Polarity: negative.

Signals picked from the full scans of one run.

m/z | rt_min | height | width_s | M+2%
592.992 | 5.04 | 2.8e1 | 3 | -
162.986 | 5.05 | 9.1e0 | 3 | -
611.136 | 5.06 | 7.1e0 | 4 | -
103.919 | 5.07 | 1.1e1 | 7 | -
712.125 | 5.07 | 1.0e1 | 5 | -
499.164 | 5.07 | 4.1e1 | 3 | -
753.236 | 5.07 | 1.9e1 | 3 | -
571.264 | 5.07 | 1.5e1 | 5 | -
389.120 | 5.08 | 3.5e1 | 9 | -
125.879 | 5.08 | 1.2e1 | 4 | -
359.129 | 5.08 | 7.1e0 | 4 | -
808.285 | 5.09 | 1.4e1 | 4 | -
977.295 | 5.10 | 5.5e0 | 5 | -
112.984 | 5.10 | 5.1e0 | 9 | -
137.009 | 5.11 | 4.5e1 | 19 | -
183.014 | 5.11 | 1.7e1 | 6 | -
791.271 | 5.11 | 1.7e1 | 4 | -
179.065 | 5.11 | 1.3e1 | 4 | -
119.046 | 5.12 | 3.6e1 | 4 | -
492.095 | 5.12 | 2.9e1 | 5 | -
515.014 | 5.12 | 1.7e1 | 4 | -
681.147 | 5.12 | 6.2e0 | 5 | -
132.867 | 5.12 | 5.1e0 | 4 | -
495.066 | 5.13 | 2.0e1 | 5 | -
795.291 | 5.13 | 1.2e1 | 3 | -
508.093 | 5.14 | 3.1e1 | 3 | -
401.128 | 5.15 | 1.8e1 | 5 | -
134.866 | 5.15 | 6.4e0 | 7 | -
102.948 | 5.16 | 2.2e1 | 4 | -
372.044 | 5.16 | 1.9e1 | 5 | -
591.168 | 5.16 | 1.8e1 | 4 | -
257.135 | 5.16 | 1.7e1 | 3 | -
452.090 | 5.18 | 4.0e1 | 3 | -
535.306 | 5.18 | 2.9e1 | 4 | -
127.874 | 5.18 | 1.0e1 | 3 | -
469.027 | 5.18 | 8.1e0 | 3 | -
434.051 | 5.18 | 1.9e1 | 4 | -
468.028 | 5.18 | 1.4e1 | 5 | -
117.929 | 5.18 | 1.0e1 | 4 | -
134.989 | 5.19 | 1.4e1 | 5 | -
